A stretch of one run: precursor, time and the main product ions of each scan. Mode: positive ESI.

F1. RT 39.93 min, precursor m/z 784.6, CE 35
dominant, 40-100%: 502.5; 504.4; 522.3; 643.4 | intermediate, 10-40%: 446.0; 453.3; 520.4; 752.2 | minor, 0-10%: 766.4

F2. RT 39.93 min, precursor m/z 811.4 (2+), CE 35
dominant, 40-100%: 680.2; 737.1 | intermediate, 10-40%: 666.6; 680.8; 722.7; 736.5; 788.3; 793.7; 1165.5; 1222.6

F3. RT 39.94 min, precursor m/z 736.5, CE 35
dominant, 40-100%: 595.3

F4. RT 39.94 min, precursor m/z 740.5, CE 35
dominant, 40-100%: 599.4

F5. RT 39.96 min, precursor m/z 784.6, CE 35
dominant, 40-100%: 502.3; 504.2; 520.3; 522.5 | intermediate, 10-40%: 387.5; 601.5; 611.2; 643.3; 666.8; 752.7

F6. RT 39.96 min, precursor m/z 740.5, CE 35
dominant, 40-100%: 599.4

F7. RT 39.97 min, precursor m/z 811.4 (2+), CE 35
dominant, 40-100%: 680.6; 736.7 | intermediate, 10-40%: 666.2; 679.9; 722.8; 737.4; 788.4; 1165.5 | minor, 0-10%: 1164.6; 1222.5

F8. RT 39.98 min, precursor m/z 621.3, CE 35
dominant, 40-100%: 561.2 | intermediate, 10-40%: 593.3 | minor, 0-10%: 487.2; 529.3; 533.2; 562.3; 589.2; 594.3

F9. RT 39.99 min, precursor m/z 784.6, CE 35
dominant, 40-100%: 502.3; 504.4 | intermediate, 10-40%: 456.3; 520.4; 522.2; 611.3; 643.4; 737.9; 766.1 | minor, 0-10%: 749.1

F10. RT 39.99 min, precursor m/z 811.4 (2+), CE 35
dominant, 40-100%: 680.4; 736.7 | intermediate, 10-40%: 666.2; 723.1; 737.4; 788.3; 1165.5 | minor, 0-10%: 793.7; 1164.5; 1222.6

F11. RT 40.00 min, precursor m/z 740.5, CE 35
dominant, 40-100%: 599.4

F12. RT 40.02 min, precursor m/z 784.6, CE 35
dominant, 40-100%: 502.4; 504.3; 643.5 | intermediate, 10-40%: 369.7; 601.4; 611.2; 686.4; 752.1 | minor, 0-10%: 520.4; 522.4

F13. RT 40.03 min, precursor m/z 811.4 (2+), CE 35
dominant, 40-100%: 680.2; 736.7 | intermediate, 10-40%: 666.2; 681.0; 722.8; 737.5; 788.5; 793.6; 1164.6; 1165.6

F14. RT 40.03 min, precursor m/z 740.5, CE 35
dominant, 40-100%: 599.4

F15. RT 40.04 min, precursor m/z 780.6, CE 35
dominant, 40-100%: 453.2; 504.2; 518.4; 697.1; 697.7; 721.1; 762.7 | intermediate, 10-40%: 501.5; 520.5; 721.8

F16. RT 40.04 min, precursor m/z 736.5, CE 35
dominant, 40-100%: 595.3

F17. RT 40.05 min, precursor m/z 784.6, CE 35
dominant, 40-100%: 453.2; 502.2; 504.3; 520.4; 612.4; 643.3; 752.4 | intermediate, 10-40%: 454.2; 573.1; 722.7

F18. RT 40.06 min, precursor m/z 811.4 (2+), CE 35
dominant, 40-100%: 680.3; 736.7 | intermediate, 10-40%: 666.5; 722.7; 737.4; 788.5; 793.6; 1165.5 | minor, 0-10%: 1164.4; 1222.5

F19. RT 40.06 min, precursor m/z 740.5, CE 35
dominant, 40-100%: 599.4

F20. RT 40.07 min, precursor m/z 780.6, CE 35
dominant, 40-100%: 502.3; 697.5; 721.3 | intermediate, 10-40%: 454.1; 477.6; 500.5; 618.8; 641.1; 682.1; 736.2

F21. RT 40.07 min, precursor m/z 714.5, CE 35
dominant, 40-100%: 573.5

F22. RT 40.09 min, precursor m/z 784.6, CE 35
dominant, 40-100%: 504.4; 643.3 | intermediate, 10-40%: 502.3; 520.3; 522.5; 611.4; 752.4 | minor, 0-10%: 454.5; 624.9; 625.5

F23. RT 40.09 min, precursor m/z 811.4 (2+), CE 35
dominant, 40-100%: 680.1; 736.7 | intermediate, 10-40%: 666.3; 680.9; 722.9; 737.4; 788.3; 1165.5 | minor, 0-10%: 789.0; 1222.5

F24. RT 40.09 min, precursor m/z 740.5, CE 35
dominant, 40-100%: 599.4

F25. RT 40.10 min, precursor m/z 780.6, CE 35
dominant, 40-100%: 449.5; 474.3; 500.4; 502.4; 518.3; 519.8; 596.3; 597.5; 617.4; 619.7

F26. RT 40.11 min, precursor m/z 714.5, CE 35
dominant, 40-100%: 573.4

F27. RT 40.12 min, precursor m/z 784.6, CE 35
dominant, 40-100%: 502.2; 504.4; 611.4; 643.2; 752.6 | intermediate, 10-40%: 520.3; 522.5; 676.3; 734.2; 763.1

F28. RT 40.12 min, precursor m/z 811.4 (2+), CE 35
dominant, 40-100%: 680.2; 736.7 | intermediate, 10-40%: 666.3; 680.9; 723.0; 737.4; 788.5; 793.6; 1164.5; 1165.5

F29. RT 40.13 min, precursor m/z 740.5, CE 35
dominant, 40-100%: 599.5

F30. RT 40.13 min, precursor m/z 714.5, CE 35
dominant, 40-100%: 573.5

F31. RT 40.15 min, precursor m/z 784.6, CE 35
dominant, 40-100%: 522.4; 643.5 | intermediate, 10-40%: 443.3; 445.3; 502.5; 503.3; 504.3; 520.3; 573.0; 601.3

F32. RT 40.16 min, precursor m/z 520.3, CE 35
dominant, 40-100%: 184.1; 502.3

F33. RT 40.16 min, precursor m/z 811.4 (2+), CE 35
dominant, 40-100%: 680.2; 736.8 | intermediate, 10-40%: 666.5; 681.0; 723.0; 737.4; 788.3; 793.6; 1165.5 | minor, 0-10%: 1222.6

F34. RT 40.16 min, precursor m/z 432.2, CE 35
dominant, 40-100%: 415.0 | minor, 0-10%: 295.1; 397.1

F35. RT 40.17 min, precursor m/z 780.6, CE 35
dominant, 40-100%: 436.3; 453.2; 500.5; 502.6; 595.2; 636.1; 639.4; 721.5; 744.3; 762.0

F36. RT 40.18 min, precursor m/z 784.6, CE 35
dominant, 40-100%: 502.3; 504.2; 522.5; 611.3; 643.5; 752.1 | intermediate, 10-40%: 448.1; 520.2; 601.6; 660.7

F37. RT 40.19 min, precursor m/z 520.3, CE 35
dominant, 40-100%: 184.2; 502.4

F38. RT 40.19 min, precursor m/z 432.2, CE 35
dominant, 40-100%: 415.2 | intermediate, 10-40%: 414.6 | minor, 0-10%: 295.1

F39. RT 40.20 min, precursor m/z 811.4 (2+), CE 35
dominant, 40-100%: 680.2; 736.8 | intermediate, 10-40%: 666.5; 680.8; 722.7; 737.4; 788.6; 793.6; 1165.5 | minor, 0-10%: 1066.5

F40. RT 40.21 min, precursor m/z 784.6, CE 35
dominant, 40-100%: 502.7; 504.3; 522.4; 643.1; 752.3 | intermediate, 10-40%: 445.2; 520.7; 601.4; 611.0; 643.9

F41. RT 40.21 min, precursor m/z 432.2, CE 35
dominant, 40-100%: 415.2 | intermediate, 10-40%: 414.5

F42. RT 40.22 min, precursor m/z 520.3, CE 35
dominant, 40-100%: 184.2; 502.4

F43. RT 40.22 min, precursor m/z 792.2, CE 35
dominant, 40-100%: 310.0; 378.0 | intermediate, 10-40%: 376.0; 376.9 | minor, 0-10%: 308.0; 479.3; 584.6; 619.2; 643.0; 773.1

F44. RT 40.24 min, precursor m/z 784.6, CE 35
dominant, 40-100%: 504.5; 522.4; 643.3; 752.1 | intermediate, 10-40%: 277.2; 289.4; 502.4; 553.3; 651.7; 738.4

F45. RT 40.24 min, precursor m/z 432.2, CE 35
dominant, 40-100%: 415.1 | intermediate, 10-40%: 414.5

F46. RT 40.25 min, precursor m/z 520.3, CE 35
dominant, 40-100%: 184.2; 502.3

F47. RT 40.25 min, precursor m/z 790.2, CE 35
dominant, 40-100%: 375.8 | intermediate, 10-40%: 308.0 | minor, 0-10%: 243.8; 508.8; 548.8; 563.4; 582.8; 771.3

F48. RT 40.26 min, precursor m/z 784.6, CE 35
dominant, 40-100%: 502.2; 504.4; 643.3; 752.4 | intermediate, 10-40%: 522.0; 522.6; 611.3; 741.5 | minor, 0-10%: 309.1; 464.1

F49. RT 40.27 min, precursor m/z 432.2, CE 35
dominant, 40-100%: 415.2 | intermediate, 10-40%: 414.6

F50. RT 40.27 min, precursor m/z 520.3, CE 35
dominant, 40-100%: 184.2; 502.3

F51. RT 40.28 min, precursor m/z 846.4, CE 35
dominant, 40-100%: 584.2; 679.3; 701.9; 771.9; 791.1; 828.5 | intermediate, 10-40%: 498.5; 568.2; 785.5; 827.5

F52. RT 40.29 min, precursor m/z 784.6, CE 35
dominant, 40-100%: 502.4; 643.3 | intermediate, 10-40%: 504.4; 520.4; 522.3; 751.6; 752.3 | minor, 0-10%: 590.3; 595.1; 611.4

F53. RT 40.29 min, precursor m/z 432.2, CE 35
dominant, 40-100%: 415.0 | minor, 0-10%: 397.1

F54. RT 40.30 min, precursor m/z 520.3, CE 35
dominant, 40-100%: 184.1; 502.3

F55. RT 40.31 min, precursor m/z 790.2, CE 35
dominant, 40-100%: 375.9 | intermediate, 10-40%: 308.0; 771.5 | minor, 0-10%: 349.4; 545.4; 553.4; 563.4; 582.7; 648.9; 753.3

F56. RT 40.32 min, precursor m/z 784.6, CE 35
dominant, 40-100%: 643.4 | intermediate, 10-40%: 502.2; 504.5; 520.3; 522.3; 611.2; 752.2 | minor, 0-10%: 601.5; 724.5; 762.9

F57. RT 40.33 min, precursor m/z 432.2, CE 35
dominant, 40-100%: 415.1 | minor, 0-10%: 397.2

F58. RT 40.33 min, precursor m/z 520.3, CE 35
dominant, 40-100%: 184.1; 502.3

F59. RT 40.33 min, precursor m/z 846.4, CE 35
dominant, 40-100%: 771.8; 799.7 | intermediate, 10-40%: 381.1; 399.1; 583.2; 596.2; 680.9; 787.9; 823.6; 828.1

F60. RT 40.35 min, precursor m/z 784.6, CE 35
dominant, 40-100%: 502.3; 611.2; 643.4 | intermediate, 10-40%: 295.1; 504.5; 520.4; 601.5; 709.1; 752.2 | minor, 0-10%: 639.6

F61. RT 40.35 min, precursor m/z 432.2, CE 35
dominant, 40-100%: 415.0 | minor, 0-10%: 397.2; 423.4

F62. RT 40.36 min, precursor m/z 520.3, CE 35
dominant, 40-100%: 184.2; 502.3

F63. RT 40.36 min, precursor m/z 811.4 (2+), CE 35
dominant, 40-100%: 680.2; 736.7 | intermediate, 10-40%: 666.2; 681.0; 722.8; 737.4; 788.4; 793.6; 1165.5 | minor, 0-10%: 1164.5

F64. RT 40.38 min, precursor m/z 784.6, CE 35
dominant, 40-100%: 643.3 | intermediate, 10-40%: 502.4; 504.4; 522.4; 611.4; 752.4 | minor, 0-10%: 520.5; 601.5; 723.1; 762.5

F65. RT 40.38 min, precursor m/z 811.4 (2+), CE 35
dominant, 40-100%: 680.4; 736.9 | intermediate, 10-40%: 666.2; 793.6; 1165.6 | minor, 0-10%: 679.8; 722.9; 737.8; 788.3; 789.0

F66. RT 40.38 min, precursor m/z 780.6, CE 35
dominant, 40-100%: 452.9; 518.3; 520.4; 619.5; 639.7; 762.5 | intermediate, 10-40%: 500.4; 514.5; 595.6; 721.2

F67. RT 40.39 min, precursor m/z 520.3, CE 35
dominant, 40-100%: 184.1; 502.3

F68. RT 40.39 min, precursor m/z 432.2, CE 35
dominant, 40-100%: 415.2 | intermediate, 10-40%: 414.5 | minor, 0-10%: 165.2; 258.2; 281.2; 386.3; 397.3; 404.0; 417.3

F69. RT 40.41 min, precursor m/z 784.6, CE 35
dominant, 40-100%: 643.4; 752.1 | intermediate, 10-40%: 408.3; 502.5; 504.4; 520.2; 522.2; 556.6; 610.8; 611.4

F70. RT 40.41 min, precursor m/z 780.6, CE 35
dominant, 40-100%: 500.4; 502.3; 518.2; 619.0 | intermediate, 10-40%: 453.3; 523.3; 595.5; 597.2; 640.2; 641.4

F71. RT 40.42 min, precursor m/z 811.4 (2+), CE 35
dominant, 40-100%: 680.2; 737.0 | intermediate, 10-40%: 666.6; 681.0; 722.7; 736.3; 788.7; 1164.5; 1165.6; 1222.5

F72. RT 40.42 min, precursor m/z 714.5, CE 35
dominant, 40-100%: 573.4

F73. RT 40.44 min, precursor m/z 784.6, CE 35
dominant, 40-100%: 643.3; 752.0 | intermediate, 10-40%: 502.4; 504.5; 522.5; 553.9; 611.3; 622.4 | minor, 0-10%: 294.2; 763.2

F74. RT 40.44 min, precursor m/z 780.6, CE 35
dominant, 40-100%: 500.2; 502.4; 518.3; 519.5; 520.3; 595.4; 762.0 | intermediate, 10-40%: 314.1; 682.2; 724.4

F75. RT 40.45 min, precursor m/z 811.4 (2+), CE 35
dominant, 40-100%: 680.2; 736.7 | intermediate, 10-40%: 666.2; 681.0; 723.1; 737.4; 788.3; 1165.5 | minor, 0-10%: 1066.4; 1164.5

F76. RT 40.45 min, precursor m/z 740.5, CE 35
dominant, 40-100%: 599.3

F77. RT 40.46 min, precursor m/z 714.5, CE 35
dominant, 40-100%: 573.4

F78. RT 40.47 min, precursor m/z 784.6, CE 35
dominant, 40-100%: 643.3; 752.4 | intermediate, 10-40%: 502.3; 504.2; 522.3; 611.1; 612.0; 761.1 | minor, 0-10%: 601.5; 740.0

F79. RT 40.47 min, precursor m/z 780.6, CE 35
dominant, 40-100%: 500.2; 502.4; 641.3 | intermediate, 10-40%: 251.5; 518.6; 621.4; 639.2; 697.4; 735.9; 761.8

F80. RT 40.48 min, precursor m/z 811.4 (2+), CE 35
dominant, 40-100%: 736.9 | intermediate, 10-40%: 666.2; 680.2; 680.9; 722.7; 788.4; 1165.5 | minor, 0-10%: 728.0; 793.6; 1164.5

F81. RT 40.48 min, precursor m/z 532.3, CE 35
dominant, 40-100%: 353.1; 497.3 | intermediate, 10-40%: 261.3; 335.4 | minor, 0-10%: 243.3; 351.9; 447.3; 505.3; 514.5; 515.3

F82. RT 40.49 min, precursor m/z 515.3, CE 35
dominant, 40-100%: 497.2 | intermediate, 10-40%: 261.4; 387.6; 389.0; 396.6; 411.8; 479.6; 502.3; 504.5; 507.1

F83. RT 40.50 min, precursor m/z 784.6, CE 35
dominant, 40-100%: 611.3; 643.3 | intermediate, 10-40%: 502.4; 504.3; 752.2 | minor, 0-10%: 295.1; 520.4; 522.3

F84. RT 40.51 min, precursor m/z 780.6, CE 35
dominant, 40-100%: 500.1; 518.2; 520.4; 595.2; 619.4; 764.6 | intermediate, 10-40%: 315.3; 476.4; 502.3; 639.0

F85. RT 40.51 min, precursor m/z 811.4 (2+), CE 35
dominant, 40-100%: 680.2; 736.7 | intermediate, 10-40%: 666.4; 681.0; 723.0; 737.4; 788.3; 1165.4 | minor, 0-10%: 793.5; 1222.5

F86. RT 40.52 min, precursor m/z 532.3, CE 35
dominant, 40-100%: 353.2; 497.2 | intermediate, 10-40%: 335.3; 447.3; 514.2; 515.1 | minor, 0-10%: 243.2; 261.2; 317.2; 505.2

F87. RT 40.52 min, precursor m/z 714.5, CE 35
dominant, 40-100%: 573.4

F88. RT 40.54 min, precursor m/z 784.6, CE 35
dominant, 40-100%: 611.3; 643.3; 752.3 | intermediate, 10-40%: 502.5; 504.2; 520.5; 522.3; 725.2 | minor, 0-10%: 277.4; 295.1

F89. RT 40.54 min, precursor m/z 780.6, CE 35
dominant, 40-100%: 453.0; 500.3; 518.4; 721.3 | intermediate, 10-40%: 317.5; 487.3; 502.5; 595.5; 618.9; 660.7

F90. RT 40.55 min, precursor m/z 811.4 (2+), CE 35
dominant, 40-100%: 680.2; 736.8 | intermediate, 10-40%: 666.1; 681.0; 722.8; 788.5; 1165.6 | minor, 0-10%: 1066.5; 1164.5; 1222.6

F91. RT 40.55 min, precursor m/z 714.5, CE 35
dominant, 40-100%: 573.4

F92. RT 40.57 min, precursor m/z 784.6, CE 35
dominant, 40-100%: 643.4; 752.2 | intermediate, 10-40%: 502.4; 504.3; 522.3; 611.3 | minor, 0-10%: 301.3; 520.4; 587.7; 616.6

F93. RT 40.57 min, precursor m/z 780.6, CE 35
dominant, 40-100%: 453.2; 500.4; 502.4; 518.2; 548.1; 619.1 | intermediate, 10-40%: 496.3; 595.5; 682.4; 759.0

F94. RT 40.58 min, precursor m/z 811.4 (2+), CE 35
dominant, 40-100%: 680.2; 737.1 | intermediate, 10-40%: 666.3; 681.0; 723.0; 736.4; 788.3; 1165.5 | minor, 0-10%: 1164.5; 1222.6

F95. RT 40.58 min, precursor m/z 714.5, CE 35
dominant, 40-100%: 573.4

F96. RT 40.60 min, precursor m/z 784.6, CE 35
dominant, 40-100%: 643.3 | intermediate, 10-40%: 502.4; 601.7; 611.4; 695.3; 752.3 | minor, 0-10%: 453.1; 520.3; 522.3; 683.5

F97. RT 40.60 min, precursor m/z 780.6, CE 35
dominant, 40-100%: 502.4; 640.3 | intermediate, 10-40%: 229.2; 501.5; 520.1; 610.8; 639.2; 706.9; 724.3; 748.4

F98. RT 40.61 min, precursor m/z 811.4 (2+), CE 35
dominant, 40-100%: 680.2; 736.9 | intermediate, 10-40%: 666.4; 680.9; 722.8; 788.5; 1165.5 | minor, 0-10%: 737.9; 793.6; 1164.5

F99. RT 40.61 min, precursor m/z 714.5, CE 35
dominant, 40-100%: 573.4

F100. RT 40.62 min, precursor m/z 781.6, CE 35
dominant, 40-100%: 455.4; 501.8; 502.6; 503.3; 504.5; 518.4; 519.1; 597.7; 658.1 | intermediate, 10-40%: 520.3

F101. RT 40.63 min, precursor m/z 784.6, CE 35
dominant, 40-100%: 611.5; 643.1; 643.7; 752.2 | intermediate, 10-40%: 277.2; 502.4; 504.6; 520.1; 522.5; 622.5

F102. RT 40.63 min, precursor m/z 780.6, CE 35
dominant, 40-100%: 518.2; 520.2 | intermediate, 10-40%: 500.4; 568.7; 595.7; 597.5; 619.2; 640.3; 721.5; 732.0

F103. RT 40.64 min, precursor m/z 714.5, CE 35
dominant, 40-100%: 573.4

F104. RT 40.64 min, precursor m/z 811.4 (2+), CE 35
dominant, 40-100%: 680.2; 736.7 | intermediate, 10-40%: 666.1; 680.9; 722.7; 737.4; 788.4; 1164.5; 1165.6 | minor, 0-10%: 1222.6

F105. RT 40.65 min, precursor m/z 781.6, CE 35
dominant, 40-100%: 455.4; 500.3; 501.4; 503.2; 518.2; 520.4; 554.4 | intermediate, 10-40%: 477.4; 519.3; 617.8

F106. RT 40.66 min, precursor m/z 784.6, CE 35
dominant, 40-100%: 502.3; 643.3 | intermediate, 10-40%: 504.4; 611.4; 752.3 | minor, 0-10%: 418.4; 505.4; 671.7; 672.9; 765.2

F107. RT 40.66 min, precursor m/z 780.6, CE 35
dominant, 40-100%: 500.2; 520.4; 559.4; 597.5; 619.4; 699.5 | intermediate, 10-40%: 291.1; 347.4; 501.6; 502.4

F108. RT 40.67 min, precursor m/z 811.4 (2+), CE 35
dominant, 40-100%: 680.2; 736.7 | intermediate, 10-40%: 666.1; 680.9; 722.8; 737.4; 788.5; 793.5; 1165.5 | minor, 0-10%: 1164.4

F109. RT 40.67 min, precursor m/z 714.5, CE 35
dominant, 40-100%: 573.4

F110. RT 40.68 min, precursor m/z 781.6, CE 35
dominant, 40-100%: 500.3; 502.3; 503.4; 519.3; 553.8; 598.4; 640.3; 683.5; 759.8; 762.9

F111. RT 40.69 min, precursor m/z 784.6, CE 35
dominant, 40-100%: 504.3; 604.2; 611.2; 622.2; 643.3; 752.3 | intermediate, 10-40%: 502.3; 522.3; 738.6 | minor, 0-10%: 601.8

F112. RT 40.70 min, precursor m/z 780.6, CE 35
dominant, 40-100%: 453.5; 454.4; 498.2; 500.3; 501.4; 502.3; 520.4; 554.5; 595.3; 618.5

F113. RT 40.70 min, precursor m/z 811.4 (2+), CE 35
dominant, 40-100%: 737.0 | intermediate, 10-40%: 666.5; 680.3; 722.8; 788.3; 1165.5 | minor, 0-10%: 681.0; 793.6; 1164.6; 1222.7

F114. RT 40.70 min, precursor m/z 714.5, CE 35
dominant, 40-100%: 573.4

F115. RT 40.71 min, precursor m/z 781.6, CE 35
dominant, 40-100%: 500.3; 501.3; 502.4; 518.4; 553.2; 597.2; 619.9; 737.3 | intermediate, 10-40%: 438.4; 548.4

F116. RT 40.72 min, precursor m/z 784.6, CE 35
dominant, 40-100%: 502.3; 504.3; 622.4; 643.5; 752.2 | intermediate, 10-40%: 522.3; 601.5; 611.0 | minor, 0-10%: 553.2; 766.3

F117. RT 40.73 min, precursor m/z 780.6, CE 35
dominant, 40-100%: 500.3; 502.4; 518.2; 762.3 | intermediate, 10-40%: 496.3; 519.1; 520.3; 668.4; 697.7; 720.5

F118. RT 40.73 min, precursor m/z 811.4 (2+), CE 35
dominant, 40-100%: 680.3; 736.8 | intermediate, 10-40%: 666.5; 681.0; 722.8; 737.4; 788.5; 1165.5 | minor, 0-10%: 1066.5; 1164.5

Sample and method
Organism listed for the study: Spinacia oleracea
Acquired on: LTQ-FT (Thermo Fisher Scientific)
Run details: tissue: leaf; organism: Spinacia oleracea; cultivar: Kurohaminstarland
Dataset: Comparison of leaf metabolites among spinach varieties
